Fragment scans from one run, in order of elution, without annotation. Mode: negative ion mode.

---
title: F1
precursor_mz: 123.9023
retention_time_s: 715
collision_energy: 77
Mz: [42.818,50.788,51.849,53.274,56.262,60.802,95.173,101.704,123.902]
relInt: [78,95,80,89,86,94,105,85,1000]

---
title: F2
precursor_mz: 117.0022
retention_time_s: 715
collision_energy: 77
Mz: [73.030,99.009]
relInt: [1000,105]

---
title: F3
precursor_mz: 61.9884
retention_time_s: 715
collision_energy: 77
Mz: [45.994,61.988]
relInt: [73,1000]

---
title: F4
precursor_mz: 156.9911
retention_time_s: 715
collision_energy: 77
Mz: [59.014,105.025,154.898]
relInt: [1000,66,61]

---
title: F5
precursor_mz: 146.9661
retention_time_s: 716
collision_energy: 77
Mz: [45.994,61.988]
relInt: [42,1000]

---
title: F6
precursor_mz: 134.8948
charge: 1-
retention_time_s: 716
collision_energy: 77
Mz: [46.044,99.926,113.885,134.895]
relInt: [12,97,12,1000]

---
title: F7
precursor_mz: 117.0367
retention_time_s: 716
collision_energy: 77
Mz: [73.030,99.009]
relInt: [1000,92]

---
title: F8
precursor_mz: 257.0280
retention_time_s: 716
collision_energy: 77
Mz: [73.030,82.265,117.020]
relInt: [323,65,1000]

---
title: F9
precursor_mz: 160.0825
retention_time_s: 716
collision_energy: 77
Mz: [51.672,98.063,160.082]
relInt: [380,548,1000]

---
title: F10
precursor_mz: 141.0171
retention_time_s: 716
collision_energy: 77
Mz: [59.014]
relInt: [1000]

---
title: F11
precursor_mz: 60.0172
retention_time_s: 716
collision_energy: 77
Mz: [60.017]
relInt: [1000]

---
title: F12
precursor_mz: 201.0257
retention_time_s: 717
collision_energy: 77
Mz: [54.938,59.014,157.036,201.027]
relInt: [45,1000,67,75]

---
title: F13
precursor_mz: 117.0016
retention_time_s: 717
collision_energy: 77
Mz: [73.030,99.009]
relInt: [1000,96]

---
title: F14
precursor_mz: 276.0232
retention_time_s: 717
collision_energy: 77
Mz: [136.045,156.881,168.993,212.071,229.015]
relInt: [597,500,1000,529,684]

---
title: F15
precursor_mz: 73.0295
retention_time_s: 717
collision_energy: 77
Mz: [73.030]
relInt: [1000]

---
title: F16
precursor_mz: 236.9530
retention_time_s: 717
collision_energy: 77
Mz: [60.081,99.926,116.929,139.002]
relInt: [80,246,1000,217]

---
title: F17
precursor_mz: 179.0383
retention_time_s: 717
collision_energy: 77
Mz: [77.874,109.988,140.913]
relInt: [980,1000,998]

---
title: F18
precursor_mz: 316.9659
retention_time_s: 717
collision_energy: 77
Mz: [57.019,65.674,69.137,73.285,106.297,106.497,139.002,193.691,209.343,316.966]
relInt: [149,130,127,138,135,125,1000,137,140,530]

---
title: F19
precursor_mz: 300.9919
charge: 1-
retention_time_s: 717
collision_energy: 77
Mz: [74.103,99.870,139.001,286.127,300.992]
relInt: [139,149,1000,160,741]

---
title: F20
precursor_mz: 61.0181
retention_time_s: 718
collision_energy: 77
Mz: [61.018]
relInt: [1000]

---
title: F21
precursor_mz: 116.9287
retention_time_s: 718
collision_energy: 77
Mz: [73.030,99.009]
relInt: [1000,102]

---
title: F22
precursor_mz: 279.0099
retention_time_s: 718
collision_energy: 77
Mz: [73.030,117.019,161.077,168.095]
relInt: [324,1000,102,116]

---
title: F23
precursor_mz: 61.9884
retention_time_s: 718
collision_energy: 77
Mz: [45.994,61.988]
relInt: [78,1000]

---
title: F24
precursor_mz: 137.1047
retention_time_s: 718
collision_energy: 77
Mz: [62.078,94.981,99.926,137.105]
relInt: [141,182,361,1000]

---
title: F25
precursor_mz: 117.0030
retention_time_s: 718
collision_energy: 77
Mz: [73.030,99.009]
relInt: [1000,99]

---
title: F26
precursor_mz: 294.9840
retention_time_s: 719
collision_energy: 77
Mz: [51.472,55.387,73.030,85.827,88.507,117.019,162.783,223.479,231.761,248.399,284.574]
relInt: [181,173,427,179,165,1000,219,161,193,210,193]

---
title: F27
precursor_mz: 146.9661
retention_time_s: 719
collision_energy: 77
Mz: [45.994,61.988]
relInt: [34,1000]

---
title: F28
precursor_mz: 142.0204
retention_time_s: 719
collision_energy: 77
Mz: [46.894,49.561,59.014,60.017,106.637]
relInt: [199,228,1000,875,237]

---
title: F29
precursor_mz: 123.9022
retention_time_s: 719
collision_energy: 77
Mz: [56.770,106.282,109.513,118.124,123.902]
relInt: [103,99,106,102,1000]

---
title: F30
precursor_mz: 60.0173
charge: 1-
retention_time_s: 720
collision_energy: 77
Mz: [60.017]
relInt: [1000]

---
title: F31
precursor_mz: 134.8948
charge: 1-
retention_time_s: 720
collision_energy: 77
Mz: [61.097,99.926,115.762,134.895]
relInt: [13,161,15,1000]

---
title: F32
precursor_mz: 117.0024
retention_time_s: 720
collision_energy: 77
Mz: [73.030,99.009]
relInt: [1000,100]

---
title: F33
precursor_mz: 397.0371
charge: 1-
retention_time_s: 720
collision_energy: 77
Mz: [73.030,117.020,147.902,352.400]
relInt: [547,1000,585,639]

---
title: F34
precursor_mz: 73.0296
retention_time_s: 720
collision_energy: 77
Mz: [73.030]
relInt: [1000]

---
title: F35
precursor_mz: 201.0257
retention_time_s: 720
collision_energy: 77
Mz: [59.014,65.948,83.953,154.817,201.025]
relInt: [1000,47,59,49,55]

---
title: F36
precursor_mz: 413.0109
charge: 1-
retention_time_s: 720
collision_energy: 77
Mz: [69.852,81.097,97.817,243.266,310.438,361.030]
relInt: [1000,944,958,909,906,976]

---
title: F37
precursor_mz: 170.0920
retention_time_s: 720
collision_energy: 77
Mz: [41.375,46.819,72.009,94.357,153.066,166.813]
relInt: [665,708,699,845,1000,672]

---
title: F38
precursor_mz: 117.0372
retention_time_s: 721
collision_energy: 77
Mz: [73.030,99.009]
relInt: [1000,99]

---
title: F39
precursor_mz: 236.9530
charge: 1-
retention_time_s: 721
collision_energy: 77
Mz: [59.014,99.926,116.929,139.002]
relInt: [102,354,1000,171]

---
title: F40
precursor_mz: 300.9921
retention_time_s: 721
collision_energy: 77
Mz: [54.891,121.015,139.002,156.855,233.006,300.993]
relInt: [135,153,1000,143,309,765]

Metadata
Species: Escherichia coli
Mass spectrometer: Thermo Orbitrap Exploris 240
Material: bacterial cell pellet
Strain: clinical isolate
Time: 0 h
Treatment: untreated growth control
Study: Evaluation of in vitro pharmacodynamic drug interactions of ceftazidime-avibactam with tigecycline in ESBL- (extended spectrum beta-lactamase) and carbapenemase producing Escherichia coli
